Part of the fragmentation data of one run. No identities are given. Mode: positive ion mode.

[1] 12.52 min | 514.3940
121.103 41
125.095 39
168.065 37
173.132 46
187.147 46
199.148 47
201.162 50
205.157 39
227.176 36
255.208 45
379.295 51
419.327 254
420.329 75
437.340 820
438.344 151
439.321 55
455.350 48
479.351 336
480.352 51
497.362 999
498.366 216
514.395 167

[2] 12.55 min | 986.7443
109.100 35
119.086 30
121.101 65
123.119 25
133.103 26
159.117 26
161.134 33
173.132 28
329.246 360
330.249 54
347.259 64
437.341 216
438.345 39
455.352 999
456.354 192

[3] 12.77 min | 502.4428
123.115 134
147.118 174
149.133 133
203.181 155
217.194 481
221.193 107
235.204 157
407.365 664
408.377 203
425.340 172
425.374 898
426.377 372
442.380 146
443.389 999
444.390 756
445.393 129
453.337 382
460.405 160
467.361 205
485.323 318
485.362 414
485.401 274

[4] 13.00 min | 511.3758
83.085 22
97.102 28
111.117 26
138.056 165
166.050 999
167.054 47
210.075 106
226.073 47
293.283 24
294.316 24
477.360 28
511.377 27

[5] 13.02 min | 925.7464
301.214 21
315.230 35
329.240 22
381.350 66
399.360 165
400.361 37
409.346 142
410.349 28
427.356 999
428.360 178
439.355 33
445.367 919
446.373 176
453.340 46
457.378 33
463.373 153
464.381 62
485.365 104
486.356 21

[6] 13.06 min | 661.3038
102.092 7
149.135 9
167.107 6
199.095 7
227.123 18
228.131 7
315.289 9
365.314 7
369.189 9
387.204 11
455.341 8
459.216 16
473.230 14
487.252 7
515.244 65
516.254 15
575.260 171
575.361 9
576.268 47
601.292 10
624.451 7
661.302 999

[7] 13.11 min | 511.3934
93.071 55
95.082 40
123.079 42
125.059 380
131.088 39
137.132 61
139.072 48
155.070 86
163.150 38
165.061 63
166.051 60
197.077 121
209.078 57
267.156 45
317.317 50
335.329 84
353.348 53
381.336 65
391.353 129
493.387 999
494.400 219
495.371 68

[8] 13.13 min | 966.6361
95.086 36
145.053 44
149.133 70
165.127 38
229.143 40
239.235 51
243.210 114
261.221 481
262.223 45
269.172 155
313.273 999
314.275 92
335.256 422
336.260 55
351.251 95
413.214 58
467.374 90
507.404 454
508.406 135
573.481 105
591.496 480
592.499 112

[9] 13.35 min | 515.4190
105.076 150
137.065 135
137.098 119
145.102 119
147.118 203
163.148 181
187.153 255
239.239 269
323.333 147
421.344 311
437.340 581
438.340 243
439.357 839
456.356 119
457.362 130
462.360 126
479.375 283
481.364 619
497.361 331
498.365 371
499.374 310
515.414 999

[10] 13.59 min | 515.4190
125.095 60
135.119 74
137.132 40
147.115 76
149.132 42
175.150 44
201.160 89
228.184 48
241.146 48
255.213 88
315.237 46
419.334 132
420.335 147
437.340 999
438.345 835
439.349 130
479.352 93
481.374 75
497.361 464
498.365 576
499.369 156
515.422 218

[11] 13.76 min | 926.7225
109.103 27
121.102 32
161.132 23
329.247 324
330.250 41
347.256 57
437.343 169
438.340 29
439.352 27
455.352 999
456.355 193
472.378 434
473.379 79

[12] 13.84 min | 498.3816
123.118 83
157.050 215
195.067 65
289.287 100
307.299 154
325.310 134
403.323 77
421.345 183
422.349 77
433.330 182
435.349 65
439.357 202
440.357 95
445.332 75
451.340 288
452.345 70
462.361 80
463.347 374
481.351 999
482.363 223
482.398 488
498.377 835

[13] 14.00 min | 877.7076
95.086 34
109.101 76
121.100 44
137.133 28
147.117 32
149.133 31
151.151 29
163.147 28
177.163 252
189.163 91
191.181 47
195.175 76
201.163 32
203.179 90
215.177 36
217.193 44
233.187 91
403.340 62
421.346 765
422.350 131
439.356 999
440.358 166

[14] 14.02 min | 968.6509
97.030 22
109.100 31
127.039 33
145.049 35
163.061 52
229.142 120
239.234 24
245.226 30
263.235 114
299.144 31
313.274 999
314.276 88
331.281 61
337.273 389
338.277 44
373.184 66
467.372 424
468.379 78
575.502 171
576.501 44
593.517 64
611.413 28

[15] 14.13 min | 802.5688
147.117 71
161.134 84
195.136 53
227.127 77
229.142 61
239.236 66
241.196 70
257.187 60
259.205 392
269.174 91
275.200 205
313.273 999
314.275 79
333.241 366
349.236 204
467.374 193
507.402 349
508.403 77
587.467 95
589.481 842
590.486 181
802.568 103

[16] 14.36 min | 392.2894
149.025 999
150.027 135
167.034 190
168.038 35
279.159 20

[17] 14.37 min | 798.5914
71.086 22
113.133 177
149.025 999
150.028 42
167.035 300
261.149 107
279.160 255
280.163 27
391.286 989
392.288 144

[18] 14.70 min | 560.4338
173.094 79
181.101 83
185.095 118
195.116 125
197.134 139
203.143 85
209.131 201
211.112 88
215.106 95
223.112 119
223.148 85
225.126 149
237.125 120
239.142 127
249.164 246
251.180 136
267.174 576
269.191 157
279.174 708
297.185 999
298.188 96
315.197 157

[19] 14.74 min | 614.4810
95.094 29
107.085 200
109.103 32
121.106 27
125.096 999
126.099 38
135.115 46
137.096 29
137.134 56
147.121 30
177.055 40
189.170 28
191.181 33
201.163 27
229.149 34
285.126 86
397.305 36
423.357 39
439.337 129
479.367 28
561.443 29
579.445 44

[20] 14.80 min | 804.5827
99.082 45
129.056 44
149.132 65
159.116 44
243.210 74
245.140 83
261.221 430
269.174 212
277.218 57
313.273 999
314.278 119
335.257 363
336.258 62
351.255 143
467.371 66
507.405 587
508.403 122
573.487 105
589.480 41
591.496 443
592.499 129
804.584 55

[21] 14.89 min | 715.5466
81.070 390
83.051 511
88.076 354
95.084 511
107.083 519
109.061 443
109.099 589
149.104 373
155.107 390
229.148 600
239.160 455
262.252 514
263.250 412
341.304 999
395.288 429
441.369 480
517.476 651
534.491 561
535.481 586
679.490 348
697.579 356
698.533 387

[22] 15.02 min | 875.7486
383.367 33
393.351 248
394.355 44
411.363 999
412.365 185
429.372 214
430.377 41
447.383 125
448.384 21

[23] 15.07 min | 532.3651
95.085 36
97.102 24
109.102 27
111.117 32
129.033 58
131.050 118
133.032 22
145.065 84
147.044 999
148.045 39
149.022 60
159.044 372
173.060 154
175.039 719
176.040 55
177.053 25
187.040 163
189.053 119
192.067 67
201.058 30
205.050 39
247.057 34

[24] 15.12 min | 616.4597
81.069 65
125.096 79
177.053 73
177.094 85
189.117 90
205.193 85
211.113 70
225.127 108
237.129 89
239.145 139
253.122 111
255.137 66
267.176 357
271.134 65
277.159 195
285.184 205
295.169 999
295.210 107
296.171 172
313.181 712
411.360 156
423.365 62

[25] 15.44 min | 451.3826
111.118 26
113.059 21
125.060 55
155.069 67
167.070 414
179.108 121
307.295 21
363.327 240
364.326 53
391.358 32
415.352 26
433.320 29
433.367 999
434.370 241
435.347 141

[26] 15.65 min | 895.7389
111.117 24
139.075 70
149.096 23
151.075 273
177.090 41
191.107 40
193.086 34
205.122 23
289.288 60
307.299 60
415.358 999
416.361 184
427.356 29
445.369 473
446.372 101
463.378 29

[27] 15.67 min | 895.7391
139.075 76
151.076 254
177.091 29
191.107 51
193.086 39
205.123 24
289.288 60
307.300 64
415.358 999
416.360 201
427.355 33
445.368 474
446.371 101
463.379 28

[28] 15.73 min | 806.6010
95.085 57
109.101 41
129.053 36
155.104 30
173.121 30
191.178 33
197.140 39
229.142 148
245.226 76
263.236 194
313.274 999
314.280 80
331.288 72
337.272 332
338.275 31
353.273 51
467.372 363
468.381 40
575.505 173
576.509 29
593.512 36
806.601 50

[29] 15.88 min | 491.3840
84.055 104
123.106 151
131.084 136
149.130 225
163.149 137
167.110 136
192.187 139
203.186 149
205.193 195
207.173 150
211.152 124
215.183 103
439.346 205
439.378 135
455.344 209
455.389 180
456.355 224
457.363 261
473.368 295
474.399 113
475.396 999
491.382 280

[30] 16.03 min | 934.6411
219.175 176
415.175 422
471.239 585
472.241 91
527.301 967
528.305 179
563.226 98
581.239 434
582.242 83
583.362 171
619.292 118
637.302 694
638.303 169
639.424 158
675.354 191
693.364 831
694.367 232
731.416 260
749.427 999
750.430 328
805.488 236
934.639 641

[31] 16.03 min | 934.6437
415.176 192
471.239 294
472.241 53
527.302 482
528.304 104
581.240 219
582.244 47
583.363 120
619.289 63
637.302 368
638.303 102
639.426 77
675.355 98
693.364 490
694.369 145
731.417 153
732.421 50
749.430 999
750.432 230
805.491 166
806.490 60
934.641 514

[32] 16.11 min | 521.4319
71.956 396
88.074 999
94.069 367
95.085 861
107.086 390
125.108 390
127.148 528
133.105 413
135.119 408
136.131 367
139.076 448
159.086 396
171.125 425
173.133 385
219.104 689
221.073 500
240.186 442
286.224 379
412.360 408
427.302 396
441.354 522
454.381 557

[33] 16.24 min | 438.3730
95.085 84
109.102 193
121.101 63
135.117 67
163.148 53
173.132 69
177.165 54
191.181 60
201.127 105
201.163 81
205.195 999
206.198 84
231.209 146
243.173 185
257.191 147
259.205 59
269.187 77
335.271 195
403.338 87
421.348 744
422.347 135
438.369 518

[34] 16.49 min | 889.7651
165.091 85
189.164 40
205.195 28
207.174 101
407.368 21
425.378 101
429.374 999
430.377 203
443.388 75

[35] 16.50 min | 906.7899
85.101 28
141.164 50
149.023 29
165.090 41
187.149 35
189.162 122
205.197 59
207.175 728
208.178 52
219.213 54
289.177 27
407.367 104
425.378 446
426.384 84
429.374 999
430.376 187
443.389 97
447.348 139
448.352 28
460.415 190
461.419 32
465.369 125

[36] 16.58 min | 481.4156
111.116 44
125.059 46
139.075 57
163.150 47
167.074 40
177.093 345
185.083 44
307.297 44
399.366 62
400.359 53
403.359 63
404.356 63
417.364 43
427.359 82
428.360 68
445.365 680
446.368 420
446.407 51
447.376 43
463.377 904
464.382 999
465.387 74

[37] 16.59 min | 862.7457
173.133 148
199.149 31
203.144 83
207.211 28
217.158 89
231.176 32
245.189 28
259.206 359
260.209 35
313.252 22
337.290 88
405.351 79
423.362 562
424.366 97
440.390 999
441.393 184

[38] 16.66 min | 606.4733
95.086 22
97.102 22
109.100 21
137.059 62
145.028 83
177.055 999
178.058 44
195.065 362
301.179 23
431.388 39
527.444 130
528.452 25
555.440 98
556.444 21

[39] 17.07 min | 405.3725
93.072 9
95.087 11
111.080 8
127.077 6
137.063 8
139.075 44
153.091 7
167.107 12
181.121 13
195.143 11
209.155 10
223.171 7
237.193 6
265.217 6
405.373 999

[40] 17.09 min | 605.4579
107.087 64
109.101 59
121.103 50
123.119 50
147.118 70
151.110 60
159.115 36
161.134 57
173.130 37
175.148 35
187.151 62
201.161 53
215.183 36
227.181 52
231.172 38
311.235 35
379.299 143
419.330 127
429.344 45
437.342 999
438.345 211
605.456 89

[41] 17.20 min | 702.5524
83.085 47
95.086 56
119.084 39
123.116 44
133.102 37
147.117 40
175.117 36
193.121 313
199.131 36
211.134 49
267.159 775
267.195 52
267.267 51
268.170 74
341.304 999
342.310 143
401.253 189
533.420 356
534.434 46
551.434 36
667.504 50
702.549 92

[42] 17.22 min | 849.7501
95.086 31
109.102 37
149.133 33
161.133 25
163.148 31
177.164 154
189.164 102
191.180 110
195.174 27
203.180 132
205.195 28
217.196 162
221.190 44
231.211 26
235.206 41
257.227 40
283.242 29
297.258 23
407.368 404
408.371 82
425.380 999
426.382 168

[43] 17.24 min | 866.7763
109.101 27
177.164 108
189.164 57
191.180 63
195.175 45
203.180 83
217.195 82
221.190 24
235.206 22
257.226 21
407.368 323
408.371 62
425.380 999
426.382 208
442.405 149
443.408 26

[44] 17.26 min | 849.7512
109.101 21
149.132 24
163.148 20
177.164 140
189.164 72
191.180 76
195.175 53
203.180 86
217.195 83
219.211 23
221.191 33
231.211 25
235.205 20
245.227 21
257.226 27
283.241 21
297.258 24
299.272 27
407.369 536
408.372 84
425.380 999
426.383 180

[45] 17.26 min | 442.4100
95.086 35
109.101 42
149.133 39
163.148 31
177.165 236
189.164 118
191.180 118
195.175 51
203.180 166
217.196 132
221.191 63
231.210 42
235.206 32
245.227 37
257.227 55
283.242 40
297.258 41
299.274 37
407.370 794
408.372 124
425.381 999
426.383 180

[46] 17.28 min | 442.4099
95.086 45
109.101 50
149.133 43
151.149 33
163.149 43
177.165 284
189.165 128
191.180 126
195.175 68
203.180 183
217.196 129
221.191 64
231.211 47
245.227 40
257.227 62
283.242 42
297.258 40
299.273 41
407.370 834
408.371 157
425.381 999
426.383 292

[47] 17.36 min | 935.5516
91.040 33
95.055 33
97.101 33
123.120 44
145.049 45
159.101 45
163.058 70
173.131 45
181.121 41
189.095 33
313.272 999
339.289 702
577.517 522
589.243 38
595.529 220
607.258 722
608.259 154
661.309 48
693.265 36
905.549 63
917.536 59
935.556 990

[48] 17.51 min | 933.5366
95.076 28
175.133 35
227.129 22
297.246 23
411.399 24
439.330 23
439.362 25
439.504 22
545.201 43
547.234 40
589.232 21
589.272 23
590.272 27
605.240 491
606.240 167
607.248 172
636.274 29
649.257 56
691.275 95
899.519 52
915.532 39
933.537 999

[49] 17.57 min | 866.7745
177.163 88
189.165 71
191.179 37
195.174 57
203.179 64
217.194 84
221.191 45
407.366 310
408.368 49
425.378 999
426.382 171
442.406 144

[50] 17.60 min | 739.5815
109.102 22
262.148 34
279.229 20
290.139 52
308.149 999
309.149 78
326.158 372
327.163 39
420.278 34
438.284 207
439.288 42
550.409 146
551.418 22
662.536 38

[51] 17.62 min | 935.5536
111.118 18
147.114 18
151.077 18
169.087 14
175.121 20
467.303 15
536.234 14
547.236 18
552.237 30
575.266 27
577.246 35
579.254 35
606.240 25
607.257 140
608.255 24
621.259 17
625.256 18
638.266 26
638.300 31
917.576 16
917.617 14
935.552 999

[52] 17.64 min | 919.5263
107.085 26
147.043 20
531.205 157
532.199 38
591.223 999
592.227 170
609.244 21
677.265 62
885.512 45
901.532 23
919.534 621

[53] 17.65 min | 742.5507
233.187 22
251.091 999
252.092 57
267.193 40
269.103 262
270.101 32
285.205 26
308.144 40
309.151 51
310.152 25
311.112 354
312.113 53
381.224 95
423.235 66
441.245 37
455.353 28
493.351 26
553.373 162

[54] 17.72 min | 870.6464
211.109 82
225.124 118
237.122 81
239.141 98
249.163 105
253.123 111
267.173 374
269.188 96
277.159 209
277.216 126
279.174 67
285.186 84
295.169 999
296.170 98
313.179 439
314.184 70
523.376 86
545.388 107
555.382 287
571.371 67
573.391 233
870.659 107

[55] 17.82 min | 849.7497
109.101 28
163.148 75
175.148 25
177.163 90
189.163 30
191.179 24
203.180 55
205.194 59
207.173 28
217.195 41
219.210 30
231.210 74
245.226 74
299.272 81
407.367 324
408.371 61
425.378 999
426.380 214

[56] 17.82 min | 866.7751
163.149 44
177.163 42
203.180 24
205.194 27
231.210 34
245.225 83
299.273 31
407.366 177
408.369 37
424.366 22
425.378 999
426.380 232
442.403 190
443.407 38

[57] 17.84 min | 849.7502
121.101 22
163.148 56
177.164 68
203.179 36
205.194 45
217.194 28
219.210 26
231.211 61
245.226 88
299.273 62
407.367 243
408.371 49
425.379 999
426.381 164

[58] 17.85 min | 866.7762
121.101 27
163.148 40
177.163 44
205.195 27
231.209 45
245.226 136
299.273 35
407.367 164
408.370 33
425.378 999
426.381 193
442.403 162
443.406 33

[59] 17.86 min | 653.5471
163.110 21
190.121 43
192.137 92
218.121 23
236.127 30
264.123 999
265.125 80
282.133 672
283.139 43
394.257 147
506.383 30

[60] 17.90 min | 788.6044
95.086 38
121.102 40
133.101 37
135.116 36
145.102 55
149.133 44
157.101 61
159.117 47
161.135 48
175.142 44
177.163 32
199.148 31
275.273 35
299.270 56
317.283 134
393.352 155
394.355 60
395.365 789
396.367 147
411.360 999
411.425 31
412.364 215

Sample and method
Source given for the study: eudicotyledons
Instrument: Maxis II q-TOF
Preparation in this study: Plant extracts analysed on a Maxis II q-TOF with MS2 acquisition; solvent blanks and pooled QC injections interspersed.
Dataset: Various plant parts
